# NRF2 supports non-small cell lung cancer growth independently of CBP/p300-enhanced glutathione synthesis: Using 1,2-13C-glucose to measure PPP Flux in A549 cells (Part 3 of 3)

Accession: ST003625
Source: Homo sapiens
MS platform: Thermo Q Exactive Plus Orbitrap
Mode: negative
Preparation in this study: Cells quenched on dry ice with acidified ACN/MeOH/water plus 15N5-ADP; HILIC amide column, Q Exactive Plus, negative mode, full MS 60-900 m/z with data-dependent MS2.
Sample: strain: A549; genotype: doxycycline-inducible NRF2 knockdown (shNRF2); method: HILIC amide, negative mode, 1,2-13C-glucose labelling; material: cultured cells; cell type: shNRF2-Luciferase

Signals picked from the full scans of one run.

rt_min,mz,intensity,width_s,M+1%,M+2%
4.46,61.338,8.3e5,3,-,-
4.46,68.781,4.9e5,3,-,-
4.46,165.040,1.8e6,7,-,-
4.46,223.127,7.3e5,8,-,-
4.46,550.989,7.2e5,3,-,-
4.46,469.358,5.8e5,7,-,-
4.46,387.060,5.2e5,2,-,-
4.46,73.028,4.7e5,11,-,-
4.46,718.047,4.6e5,2,-,-
4.46,626.115,1.2e6,2,-,-
4.47,544.112,2.0e6,2,-,-
4.47,305.042,1.9e6,20,-,-
4.47,79.450,1.2e6,4,-,-
4.47,284.087,1.1e6,2,-,-
4.47,223.031,9.3e5,13,-,-
4.47,95.980,5.6e5,11,-,-
4.47,380.106,5.1e6,2,14,-
4.47,462.109,3.7e6,2,14,-
4.47,141.025,1.8e6,18,-,-
4.47,387.273,1.1e6,7,-,-
4.47,708.118,5.8e5,2,-,-
4.47,70.450,4.3e5,5,-,-
4.48,305.195,1.2e6,7,-,-
4.48,127.046,5.7e5,9,-,-
4.48,288.008,4.9e5,2,-,-
4.48,82.002,8.4e5,6,-,-
4.49,360.029,2.4e6,2,-,-
4.49,524.036,1.8e6,2,22,-
4.49,119.016,9.4e5,10,-,-
4.49,126.995,5.7e5,3,-,-
4.49,473.074,3.3e6,2,13,-
4.49,278.026,3.3e6,2,16,28
4.49,442.032,1.9e6,2,-,-
4.49,256.044,1.3e6,2,-,-
4.49,606.039,1.1e6,2,-,-
4.49,223.008,1.0e6,20,-,-
4.49,196.022,9.1e5,2,-,-
4.49,637.081,1.3e6,2,-,-
4.49,127.050,7.5e5,2,-,-
4.49,719.084,7.0e5,2,-,-
4.49,128.034,4.8e5,2,-,-
4.50,61.227,5.3e6,4,-,-
4.50,309.068,4.3e6,2,17,-
4.50,391.072,3.8e6,2,15,-
4.50,555.078,2.2e6,3,-,-
4.50,362.036,7.1e5,2,-,-
4.50,264.010,6.3e5,3,-,-
4.50,413.053,5.9e5,2,-,-
4.50,551.450,4.5e5,3,-,-
4.51,222.912,7.0e5,8,-,-
4.51,387.060,6.3e5,3,-,-
4.51,444.985,5.2e5,7,-,-
4.51,141.964,4.3e5,4,-,-
4.51,346.013,4.2e5,3,-,-
4.52,182.006,7.4e5,2,-,-
4.52,160.024,5.9e5,2,-,-
4.52,510.020,4.3e5,2,-,-
4.52,195.050,1.9e6,4,-,-
4.52,82.002,7.8e5,3,-,-
4.52,61.338,7.8e5,4,-,-
4.53,304.851,1.3e6,6,-,-
4.53,140.999,8.9e5,8,-,-
4.53,223.011,6.8e5,7,-,-
4.53,350.045,4.3e6,2,-,-
4.53,268.042,3.0e6,2,15,-
4.53,386.780,1.0e6,5,-,-
4.53,141.029,9.7e5,5,-,-
4.53,231.060,8.4e5,2,-,-
4.53,468.700,5.9e5,7,-,-
4.53,305.047,5.8e5,2,-,-
4.54,336.029,6.3e5,2,-,-
4.54,239.077,4.5e5,2,-,-
4.54,541.061,4.1e6,4,-,-
4.54,623.064,3.2e6,4,-,-
4.54,258.071,1.7e6,2,-,-
4.54,172.022,1.3e6,2,-,-
4.54,705.069,1.2e6,2,45,-
4.54,363.040,1.1e6,2,-,-
4.54,399.037,9.9e5,2,-,-
4.54,787.072,9.1e5,2,-,-
4.54,285.082,7.9e5,2,-,-
4.54,481.041,6.9e5,2,-,-
4.54,281.037,6.0e5,3,-,-
4.54,563.043,4.7e5,2,-,-
4.54,156.990,4.1e5,2,-,-
4.54,95.024,4.0e5,5,-,-
4.55,199.033,2.2e6,3,-,-
4.55,445.043,1.1e6,2,-,-
4.55,143.023,8.9e5,5,-,-
4.55,527.046,7.9e5,2,-,-
4.55,317.035,6.7e5,3,-,-
4.55,168.989,5.7e5,6,-,-
4.55,113.035,2.4e6,3,-,-
4.56,114.019,1.2e6,3,-,-
4.56,179.037,5.1e5,11,-,-
4.56,283.264,5.0e5,10,-,-
4.56,237.049,8.7e5,2,-,-
4.56,127.005,5.2e5,3,-,-
4.56,482.094,5.2e5,2,-,-
4.56,678.054,4.6e6,3,30,-
4.56,760.057,1.7e6,3,32,-
4.56,664.038,1.0e6,2,-,-
4.57,148.052,4.3e6,1,-,-
4.57,582.035,1.9e6,2,27,-
4.57,319.053,5.7e5,2,-,-
4.57,401.056,4.0e5,2,-,-
4.57,396.046,5.0e6,2,17,14
4.57,500.032,2.6e6,3,25,-
4.57,214.048,1.2e6,2,-,-
4.57,304.053,7.8e5,3,-,-
4.57,215.067,7.1e5,3,-,-
4.57,701.089,6.4e5,1,-,-
4.57,66.229,5.8e5,2,-,-
4.58,418.028,3.4e6,2,18,-
4.58,519.076,2.7e6,2,25,-
4.58,492.065,1.9e6,2,-,-
4.58,497.094,1.9e6,2,30,26
4.58,679.106,1.3e6,2,-,-
4.58,272.089,1.0e6,3,-,-
4.58,624.066,1.0e6,2,-,-
4.58,542.063,9.7e5,4,-,-
4.58,352.997,9.6e5,2,-,-
4.58,456.982,8.4e5,1,-,-
4.58,296.052,6.9e5,2,-,-
4.58,103.058,6.9e5,2,-,-
4.58,310.090,6.8e5,1,-,-
4.58,356.993,5.4e5,1,-,-
4.58,310.079,5.2e5,2,-,-
4.58,538.986,4.7e5,2,-,-
4.58,478.049,4.0e5,2,-,-
4.58,128.034,5.2e6,2,9,17
4.58,102.055,4.1e6,2,-,-
4.58,359.045,1.6e6,2,-,-
4.58,580.050,1.6e6,2,-,-
4.58,214.033,1.6e6,2,-,-
4.58,521.083,1.3e6,1,-,-
4.58,441.048,1.2e6,2,-,-
4.58,337.063,1.1e6,2,-,-
4.58,543.065,9.6e5,2,-,-
4.58,150.058,9.2e5,2,-,-
4.58,374.979,8.7e5,2,-,-
4.58,680.059,7.9e5,3,-,-
4.58,354.994,7.6e5,2,-,-
4.58,625.067,6.8e5,2,-,-
4.58,339.070,5.5e5,1,-,-
4.58,165.040,3.9e5,1,-,-
4.59,315.081,1.2e6,2,-,-
4.59,523.052,1.1e6,2,-,-
4.59,687.058,5.4e5,1,-,-
4.59,320.025,5.0e5,2,-,-
4.59,238.022,4.9e5,2,-,-
4.59,254.044,4.5e5,1,-,-
4.59,376.976,4.4e5,2,-,-
4.59,443.055,4.2e5,1,-,-
4.59,605.055,8.9e5,2,-,-
4.59,237.019,5.7e5,1,-,-
4.60,660.047,3.0e6,3,29,25
4.60,498.047,1.9e6,3,26,-
4.60,742.051,1.3e6,3,41,26
4.60,223.127,6.3e5,8,-,-
4.60,305.195,1.0e6,7,-,-
4.60,387.273,8.4e5,7,-,-
4.60,469.358,4.4e5,8,-,-
4.60,174.088,4.0e5,3,-,-
4.60,294.983,3.9e5,5,-,-
4.61,236.065,1.8e6,4,-,-
4.61,99.005,1.0e6,8,-,-
4.61,223.008,9.2e5,5,-,-
4.61,158.911,5.6e5,2,-,-
4.61,550.989,5.0e5,2,-,-
4.61,160.911,4.4e5,2,-,-
4.61,258.047,3.9e5,5,-,-
4.61,141.005,1.3e6,3,-,-
4.61,539.022,7.4e5,1,-,-
4.61,469.002,5.7e5,3,-,-
4.61,687.008,5.3e5,2,-,-
4.61,308.031,4.9e5,6,-,-
4.61,171.027,4.8e5,5,-,-
4.61,387.060,4.7e5,2,-,-
4.62,229.047,5.4e5,1,-,-
4.62,144.024,4.9e5,5,-,-
4.62,256.092,4.4e5,1,-,-
4.63,798.046,1.0e6,4,34,-
4.63,134.036,8.7e5,1,-,-
4.63,223.011,6.3e5,4,-,-
4.63,702.027,6.1e5,3,-,-
4.63,362.982,5.6e5,4,-,-
4.63,61.338,5.2e5,2,-,-
4.63,154.061,3.4e6,4,-,-
4.63,87.008,1.5e6,3,-,-
4.63,222.062,1.3e6,3,-,-
4.63,125.023,8.8e5,2,-,-
4.63,469.064,7.6e5,3,-,-
4.63,783.027,6.9e5,4,-,-
4.63,117.258,4.1e5,4,-,-
4.64,161.045,4.4e6,2,-,-
4.64,482.025,2.3e6,2,24,-
4.64,70.338,1.8e6,4,-,-
4.64,304.850,1.2e6,5,-,-
4.64,154.011,1.2e6,3,-,-
